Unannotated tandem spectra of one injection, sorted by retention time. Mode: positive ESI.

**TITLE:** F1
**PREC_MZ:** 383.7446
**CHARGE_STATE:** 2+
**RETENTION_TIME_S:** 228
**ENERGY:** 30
|m/z|Abund %|
|-----|-----|
|89.060|93|
|102.091|31|
|110.581|48|
|114.092|87|
|132.103|67|
|137.386|23|
|176.129|100|
|184.136|27|
|220.156|28|
|264.182|34|
|284.686|28|
|308.207|56|
|352.236|48|
|396.263|49|
|411.714|20|
|440.287|25|
|546.358|33|
|590.379|77|
|634.405|83|
|678.429|30|
$$$$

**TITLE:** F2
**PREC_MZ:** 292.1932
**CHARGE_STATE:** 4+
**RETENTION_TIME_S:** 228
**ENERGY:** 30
|m/z|Abund %|
|-----|-----|
|123.117|93|
|124.121|8|
|140.144|5|
|143.095|81|
|143.597|8|
|145.050|22|
|156.103|7|
|159.066|11|
|162.077|7|
|169.098|4|
|171.126|5|
|184.134|19|
|190.126|7|
|193.139|41|
|193.641|10|
|202.108|100|
|202.132|4|
|203.112|9|
|216.124|30|
|217.126|4|
|227.140|9|
|228.124|6|
|234.179|7|
|243.148|8|
|245.151|17|
|250.156|21|
|250.657|6|
|264.669|4|
|284.186|10|
|285.183|4|
|302.197|26|
|303.201|5|
|324.219|8|
|345.240|10|
|402.212|5|
|416.232|10|
$$$$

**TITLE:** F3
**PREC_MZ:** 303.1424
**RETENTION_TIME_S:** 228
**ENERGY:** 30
|m/z|Abund %|
|-----|-----|
|81.070|6|
|84.106|4|
|102.092|15|
|123.118|10|
|202.109|12|
|303.142|100|
$$$$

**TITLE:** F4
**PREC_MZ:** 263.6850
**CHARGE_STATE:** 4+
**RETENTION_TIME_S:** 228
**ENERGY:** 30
|m/z|Abund %|
|-----|-----|
|114.565|12|
|123.079|4|
|123.117|100|
|124.121|9|
|128.108|5|
|143.095|40|
|143.597|8|
|145.050|24|
|156.103|4|
|162.077|9|
|164.610|11|
|165.110|4|
|169.098|5|
|184.133|11|
|184.171|3|
|193.139|92|
|193.641|20|
|202.108|92|
|203.112|10|
|206.147|5|
|223.489|5|
|227.140|9|
|234.178|10|
|243.149|8|
|245.151|14|
|284.186|12|
|285.188|4|
|293.193|5|
|302.197|50|
|303.201|10|
|324.218|15|
|327.231|3|
|345.239|22|
|346.243|5|
|402.215|5|
|445.255|4|
$$$$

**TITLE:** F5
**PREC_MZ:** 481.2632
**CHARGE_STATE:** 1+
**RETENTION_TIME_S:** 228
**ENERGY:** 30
|m/z|Abund %|
|-----|-----|
|53.475|4|
|481.263|100|
$$$$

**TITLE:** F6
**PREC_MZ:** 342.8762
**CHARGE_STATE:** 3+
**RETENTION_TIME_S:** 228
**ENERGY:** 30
|m/z|Abund %|
|-----|-----|
|123.118|100|
|123.246|26|
|143.095|57|
|145.050|40|
|202.109|78|
|215.120|29|
|216.124|85|
|346.151|74|
|392.440|27|
|967.887|37|
$$$$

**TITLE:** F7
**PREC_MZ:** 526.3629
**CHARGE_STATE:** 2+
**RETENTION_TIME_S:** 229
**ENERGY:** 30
|m/z|Abund %|
|-----|-----|
|123.117|94|
|124.121|11|
|128.107|25|
|166.159|21|
|184.170|61|
|202.108|76|
|284.187|47|
|284.684|20|
|285.183|38|
|302.198|21|
|324.220|11|
|325.723|23|
|334.729|85|
|335.230|22|
|375.768|97|
|376.270|39|
|376.771|12|
|385.272|50|
|426.278|12|
|456.304|14|
|467.348|19|
|476.318|39|
|476.822|19|
|485.287|58|
|486.292|14|
|526.363|68|
|567.365|32|
|568.369|12|
|585.377|67|
|586.378|18|
|668.450|21|
|750.528|15|
|768.457|18|
|868.556|100|
|869.558|47|
|870.566|14|
$$$$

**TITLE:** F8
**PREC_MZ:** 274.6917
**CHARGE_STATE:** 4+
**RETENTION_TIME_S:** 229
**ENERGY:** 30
|m/z|Abund %|
|-----|-----|
|121.029|33|
|123.118|100|
|157.844|35|
|193.140|77|
|202.108|72|
|216.101|42|
|246.137|38|
|302.198|37|
|558.146|33|
$$$$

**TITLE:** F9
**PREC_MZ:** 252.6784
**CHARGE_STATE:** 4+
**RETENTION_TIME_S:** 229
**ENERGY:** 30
|m/z|Abund %|
|-----|-----|
|112.991|27|
|123.118|100|
|125.727|25|
|143.094|35|
|145.050|37|
|171.126|91|
|193.088|39|
|193.141|29|
|202.108|72|
|258.171|63|
|539.420|32|
$$$$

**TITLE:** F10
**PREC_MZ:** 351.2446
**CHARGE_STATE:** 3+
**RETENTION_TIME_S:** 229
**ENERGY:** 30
|m/z|Abund %|
|-----|-----|
|113.060|37|
|123.118|84|
|143.094|15|
|193.139|78|
|202.108|100|
|234.179|34|
|273.096|14|
|284.185|24|
|284.683|16|
|295.707|12|
|302.199|45|
|324.219|21|
|334.729|41|
|385.267|16|
|427.244|12|
|485.287|16|
|585.383|24|
|818.733|13|
$$$$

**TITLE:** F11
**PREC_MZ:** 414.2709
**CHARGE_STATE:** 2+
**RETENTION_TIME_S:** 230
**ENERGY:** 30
|m/z|Abund %|
|-----|-----|
|87.360|14|
|89.060|100|
|110.573|15|
|110.582|65|
|114.092|30|
|132.102|23|
|133.086|19|
|176.128|74|
|206.887|15|
|264.183|24|
|308.207|27|
|335.866|14|
|352.234|21|
|396.261|31|
|417.700|15|
|440.291|34|
|459.807|15|
|546.356|23|
|590.374|51|
|634.403|82|
|635.404|17|
|678.425|78|
|679.438|24|
|722.455|41|
$$$$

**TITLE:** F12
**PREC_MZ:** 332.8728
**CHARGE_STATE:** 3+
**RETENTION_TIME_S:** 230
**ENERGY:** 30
|m/z|Abund %|
|-----|-----|
|114.566|14|
|115.040|10|
|123.117|83|
|128.071|14|
|143.095|87|
|143.596|9|
|145.051|14|
|159.066|14|
|176.093|8|
|184.135|15|
|190.125|9|
|202.108|92|
|210.836|7|
|216.124|100|
|217.126|10|
|227.140|7|
|245.151|15|
|250.157|19|
|250.657|9|
|292.899|6|
|324.217|12|
|416.231|34|
|417.234|9|
|459.268|12|
$$$$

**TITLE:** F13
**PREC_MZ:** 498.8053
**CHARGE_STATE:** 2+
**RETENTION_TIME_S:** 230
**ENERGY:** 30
|m/z|Abund %|
|-----|-----|
|114.259|4|
|123.117|41|
|134.229|4|
|159.066|14|
|184.134|11|
|202.108|31|
|213.711|4|
|216.123|100|
|217.127|8|
|242.141|7|
|284.188|12|
|284.684|24|
|285.185|20|
|291.194|10|
|357.248|5|
|367.265|6|
|391.746|20|
|485.289|19|
|552.767|5|
|699.404|8|
$$$$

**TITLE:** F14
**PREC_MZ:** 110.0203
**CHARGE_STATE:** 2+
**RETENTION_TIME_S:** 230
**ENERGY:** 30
|m/z|Abund %|
|-----|-----|
|69.070|3|
|77.999|38|
|86.007|4|
|87.004|100|
|87.506|5|
|88.004|8|
|89.507|18|
|96.010|3|
|98.512|25|
|99.512|5|
|110.020|5|
|113.964|23|
|131.975|11|
$$$$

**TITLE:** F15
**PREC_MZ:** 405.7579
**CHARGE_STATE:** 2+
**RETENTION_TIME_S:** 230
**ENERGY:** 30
|m/z|Abund %|
|-----|-----|
|89.060|69|
|91.616|23|
|110.581|43|
|114.091|100|
|132.103|64|
|133.087|25|
|176.129|70|
|180.737|21|
|187.059|21|
|220.154|34|
|264.180|31|
|270.381|22|
|308.209|50|
|352.238|27|
|396.259|38|
|578.733|22|
|590.381|44|
|607.859|22|
|634.403|63|
|678.430|79|
|679.431|34|
|722.456|42|
$$$$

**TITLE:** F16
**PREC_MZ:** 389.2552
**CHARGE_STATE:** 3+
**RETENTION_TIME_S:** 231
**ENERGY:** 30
|m/z|Abund %|
|-----|-----|
|123.117|100|
|143.095|30|
|166.161|19|
|184.134|28|
|193.139|25|
|202.108|83|
|203.723|16|
|216.125|71|
|275.237|20|
|279.163|20|
|284.187|32|
|284.685|51|
|285.189|29|
|302.197|27|
|324.213|18|
|334.729|22|
|335.229|21|
|382.707|22|
|485.294|20|
|810.707|21|
|853.959|21|
$$$$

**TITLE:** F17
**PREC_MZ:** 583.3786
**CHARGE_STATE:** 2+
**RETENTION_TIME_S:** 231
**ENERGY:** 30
|m/z|Abund %|
|-----|-----|
|122.143|11|
|123.118|60|
|123.214|13|
|166.160|20|
|184.135|15|
|184.171|24|
|191.650|13|
|202.109|44|
|216.123|100|
|284.682|28|
|285.184|19|
|286.072|13|
|324.220|12|
|325.724|24|
|334.730|17|
|375.766|22|
|476.321|18|
|485.288|29|
|532.245|12|
|546.401|16|
|585.377|15|
|704.856|14|
|868.556|18|
$$$$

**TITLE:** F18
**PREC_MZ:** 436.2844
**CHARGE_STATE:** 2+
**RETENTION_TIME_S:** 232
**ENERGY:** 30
|m/z|Abund %|
|-----|-----|
|103.443|18|
|110.581|84|
|114.092|62|
|132.103|59|
|155.816|21|
|176.129|82|
|308.209|33|
|352.233|46|
|396.260|34|
|396.858|19|
|440.287|31|
|458.745|19|
|484.317|30|
|556.327|20|
|634.406|50|
|678.429|100|
|679.427|28|
|722.458|88|
|766.479|38|
$$$$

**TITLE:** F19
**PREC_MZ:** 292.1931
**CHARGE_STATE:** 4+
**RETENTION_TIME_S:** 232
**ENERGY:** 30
|m/z|Abund %|
|-----|-----|
|123.117|100|
|124.121|10|
|126.055|4|
|140.144|4|
|143.095|76|
|143.596|13|
|145.050|19|
|147.092|5|
|156.103|9|
|159.066|11|
|162.077|7|
|164.610|5|
|184.134|24|
|184.636|4|
|193.139|43|
|193.641|9|
|202.108|95|
|202.132|4|
|203.112|11|
|216.124|37|
|217.128|4|
|227.140|12|
|228.124|5|
|234.180|5|
|243.148|8|
|245.151|18|
|250.156|16|
|250.656|5|
|284.187|10|
|285.186|5|
|302.197|28|
|324.219|11|
|345.240|14|
|416.231|10|
|445.255|4|
|459.272|6|
$$$$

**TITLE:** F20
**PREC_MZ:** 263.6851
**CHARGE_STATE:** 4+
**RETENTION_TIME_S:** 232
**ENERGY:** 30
|m/z|Abund %|
|-----|-----|
|114.566|21|
|123.117|100|
|134.735|9|
|143.095|39|
|145.050|19|
|162.078|12|
|190.337|12|
|193.139|76|
|193.641|25|
|202.108|96|
|245.152|19|
|284.188|12|
|302.198|43|
|345.239|15|
|603.949|10|
|607.823|10|
|940.754|10|
$$$$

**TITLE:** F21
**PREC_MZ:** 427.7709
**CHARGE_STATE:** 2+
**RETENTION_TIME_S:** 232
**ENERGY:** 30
|m/z|Abund %|
|-----|-----|
|110.582|34|
|114.092|78|
|123.118|49|
|132.102|62|
|176.129|100|
|202.108|49|
|216.124|53|
|250.157|34|
|308.210|38|
|396.261|58|
|634.398|54|
|678.434|48|
$$$$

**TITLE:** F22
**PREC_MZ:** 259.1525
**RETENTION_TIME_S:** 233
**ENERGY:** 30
|m/z|Abund %|
|-----|-----|
|58.066|4|
|70.969|5|
|81.070|7|
|89.126|4|
|102.092|4|
|123.118|15|
|202.108|8|
|259.152|100|
$$$$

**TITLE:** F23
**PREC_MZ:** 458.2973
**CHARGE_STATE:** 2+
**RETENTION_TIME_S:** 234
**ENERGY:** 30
|m/z|Abund %|
|-----|-----|
|110.581|83|
|112.018|22|
|114.092|39|
|132.103|38|
|133.087|39|
|137.070|22|
|149.851|22|
|176.130|67|
|201.159|23|
|233.718|24|
|278.510|22|
|281.519|21|
|290.241|21|
|396.263|30|
|418.530|23|
|430.423|26|
|440.290|29|
|634.411|40|
|678.431|57|
|722.456|100|
|766.483|91|
|767.489|31|
$$$$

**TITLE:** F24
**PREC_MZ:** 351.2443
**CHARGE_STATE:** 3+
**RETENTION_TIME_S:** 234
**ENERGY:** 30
|m/z|Abund %|
|-----|-----|
|123.118|75|
|184.133|33|
|193.139|82|
|193.642|35|
|199.611|19|
|202.108|100|
|230.263|19|
|234.179|31|
|284.187|35|
|284.683|22|
|302.199|46|
|334.730|44|
|345.240|31|
|485.292|34|
|585.382|23|
$$$$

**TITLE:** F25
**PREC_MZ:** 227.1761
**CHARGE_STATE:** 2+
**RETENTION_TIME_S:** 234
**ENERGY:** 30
|m/z|Abund %|
|-----|-----|
|69.070|2|
|96.081|12|
|113.108|6|
|114.092|100|
|115.095|5|
|209.166|18|
|210.169|2|
|227.176|10|
|322.250|8|
|323.255|2|
|340.260|9|
$$$$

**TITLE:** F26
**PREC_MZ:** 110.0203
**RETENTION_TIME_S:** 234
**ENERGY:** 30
|m/z|Abund %|
|-----|-----|
|42.034|18|
|77.999|35|
|86.007|3|
|87.004|100|
|88.004|8|
|96.010|4|
|97.010|2|
|99.014|2|
|110.020|4|
$$$$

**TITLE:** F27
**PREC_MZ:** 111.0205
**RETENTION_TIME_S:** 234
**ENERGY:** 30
|m/z|Abund %|
|-----|-----|
|42.034|20|
|77.999|35|
|78.999|2|
|87.004|100|
|88.004|22|
|89.002|6|
|96.010|4|
|97.010|6|
|99.014|3|
$$$$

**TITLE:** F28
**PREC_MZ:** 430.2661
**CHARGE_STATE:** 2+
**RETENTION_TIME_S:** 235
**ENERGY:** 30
|m/z|Abund %|
|-----|-----|
|90.064|5|
|99.045|3|
|102.092|3|
|103.040|4|
|107.071|2|
|111.045|5|
|113.060|37|
|117.092|2|
|123.117|5|
|130.087|8|
|131.070|9|
|133.086|100|
|134.090|4|
|137.060|2|
|155.071|4|
|175.096|3|
|177.113|14|
|199.097|4|
|202.108|5|
|219.124|3|
|221.138|2|
|312.716|3|
|395.230|5|
|485.292|2|
$$$$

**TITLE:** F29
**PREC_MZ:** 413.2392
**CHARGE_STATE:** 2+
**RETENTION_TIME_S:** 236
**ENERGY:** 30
|m/z|Abund %|
|-----|-----|
|87.045|27|
|89.060|100|
|92.662|12|
|111.045|28|
|126.916|12|
|133.087|54|
|211.028|13|
|324.710|12|
|763.844|13|
$$$$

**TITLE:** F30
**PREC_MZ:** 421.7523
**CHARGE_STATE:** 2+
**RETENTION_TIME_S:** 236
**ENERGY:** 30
|m/z|Abund %|
|-----|-----|
|89.060|100|
|105.132|27|
|111.044|30|
|122.001|25|
|133.087|56|
|434.049|28|
|764.133|30|
$$$$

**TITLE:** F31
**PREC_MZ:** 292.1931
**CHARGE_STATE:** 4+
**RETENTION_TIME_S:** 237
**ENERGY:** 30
|m/z|Abund %|
|-----|-----|
|123.117|100|
|124.120|19|
|143.095|79|
|145.051|27|
|185.229|18|
|193.139|49|
|202.108|96|
|216.123|22|
|240.947|17|
|245.151|32|
|284.185|23|
|302.197|23|
$$$$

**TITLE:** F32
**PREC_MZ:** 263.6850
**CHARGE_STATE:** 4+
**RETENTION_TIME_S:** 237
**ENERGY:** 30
|m/z|Abund %|
|-----|-----|
|114.566|8|
|123.079|5|
|123.117|100|
|124.121|6|
|128.107|6|
|140.144|4|
|143.094|36|
|143.596|5|
|145.050|21|
|156.102|5|
|162.077|11|
|164.609|13|
|165.110|4|
|169.098|4|
|184.135|12|
|184.171|4|
|193.139|75|
|193.641|16|
|194.142|4|
|202.108|87|
|203.112|10|
|206.148|6|
|223.488|4|
|227.139|6|
|234.177|15|
|234.681|4|
|243.147|5|
|245.150|15|
|284.187|14|
|293.194|6|
|302.197|50|
|303.202|9|
|324.216|12|
|345.240|24|
|346.241|5|
|402.216|4|
$$$$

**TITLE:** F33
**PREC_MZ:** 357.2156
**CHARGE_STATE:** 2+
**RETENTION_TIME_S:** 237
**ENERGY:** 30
|m/z|Abund %|
|-----|-----|
|76.534|4|
|81.070|11|
|84.081|6|
|89.060|7|
|95.086|5|
|99.045|10|
|102.092|5|
|115.040|15|
|123.117|46|
|140.144|5|
|143.094|65|
|143.596|11|
|145.050|6|
|159.066|27|
|176.092|7|
|184.134|12|
|202.108|58|
|216.123|100|
|217.127|8|
|217.878|4|
|245.149|6|
|250.156|41|
|250.657|11|
|295.175|4|
|310.897|4|
|324.219|9|
|341.246|5|
|392.617|4|
|416.229|15|
$$$$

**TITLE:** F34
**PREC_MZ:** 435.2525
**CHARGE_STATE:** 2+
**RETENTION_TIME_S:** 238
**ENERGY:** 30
|m/z|Abund %|
|-----|-----|
|111.044|22|
|133.087|100|
|137.060|23|
|165.229|20|
|202.109|22|
|746.419|19|
|847.462|27|
$$$$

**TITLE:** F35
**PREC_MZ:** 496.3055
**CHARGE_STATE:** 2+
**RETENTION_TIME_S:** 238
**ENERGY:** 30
|m/z|Abund %|
|-----|-----|
|111.044|19|
|111.156|4|
|113.061|8|
|115.426|3|
|130.087|8|
|131.071|7|
|133.086|100|
|134.090|7|
|137.060|10|
|151.097|10|
|155.071|17|
|177.113|17|
|186.534|4|
|195.122|19|
|199.099|8|
|210.169|4|
|239.150|11|
|243.123|13|
|283.178|4|
|287.151|11|
|312.716|9|
|327.204|5|
|331.175|5|
|375.208|7|
|398.868|4|
|592.583|4|
$$$$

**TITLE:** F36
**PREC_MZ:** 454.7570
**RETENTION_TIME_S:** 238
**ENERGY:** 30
|m/z|Abund %|
|-----|-----|
|70.944|11|
|89.060|58|
|190.168|14|
|217.103|18|
|323.254|42|
|349.185|18|
|350.700|14|
|436.337|100|
$$$$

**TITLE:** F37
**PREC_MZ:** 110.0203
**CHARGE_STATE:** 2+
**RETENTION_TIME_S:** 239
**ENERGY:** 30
|m/z|Abund %|
|-----|-----|
|68.994|3|
|77.999|43|
|78.501|2|
|86.007|3|
|87.004|100|
|87.506|5|
|88.004|9|
|89.507|40|
|90.008|3|
|98.015|3|
|98.512|44|
|99.014|3|
|99.512|7|
|107.020|2|
|110.020|23|
|113.964|26|
|118.528|3|
|131.975|16|
|154.991|7|
$$$$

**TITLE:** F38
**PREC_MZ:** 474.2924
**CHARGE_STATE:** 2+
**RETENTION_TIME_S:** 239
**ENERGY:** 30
|m/z|Abund %|
|-----|-----|
|111.044|16|
|113.060|25|
|114.064|2|
|130.086|4|
|131.070|9|
|133.086|100|
|134.090|6|
|137.060|7|
|151.097|7|
|155.071|14|
|157.086|2|
|175.098|5|
|177.113|22|
|195.124|7|
|199.097|11|
|200.100|2|
|219.123|3|
|239.150|4|
|243.124|7|
|283.174|3|
|287.151|4|
|331.178|3|
|476.247|2|
|476.330|6|
$$$$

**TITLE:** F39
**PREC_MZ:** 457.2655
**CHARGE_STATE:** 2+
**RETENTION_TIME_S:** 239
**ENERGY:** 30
|m/z|Abund %|
|-----|-----|
|111.045|27|
|113.060|22|
|121.762|10|
|133.086|100|
|136.537|12|
|155.071|31|
|177.112|14|
|184.493|11|
|891.480|41|
|892.490|14|
$$$$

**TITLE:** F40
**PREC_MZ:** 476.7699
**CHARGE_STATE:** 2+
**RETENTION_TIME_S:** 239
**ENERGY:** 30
|m/z|Abund %|
|-----|-----|
|129.835|24|
|133.086|36|
|186.318|22|
|261.134|29|
|285.481|24|
|299.565|21|
|305.157|52|
|349.187|48|
|393.215|31|
|446.797|23|
|517.219|25|
|521.265|26|
|653.331|26|
|715.378|43|
|759.400|91|
|760.404|31|
|803.436|100|
|804.425|25|
|847.450|65|
|935.508|41|
$$$$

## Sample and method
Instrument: Thermo Orbitrap Exploris 120
Group: thermophile
Method: positive ion mode
Material: sterilized milk culture
Strain: isolate FR1
Treatment: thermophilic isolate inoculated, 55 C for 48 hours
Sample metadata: chromatography: Reversed phase; ACQUITY UPLC HSS T3 (150 x 2.1mm,1.8um)
Project: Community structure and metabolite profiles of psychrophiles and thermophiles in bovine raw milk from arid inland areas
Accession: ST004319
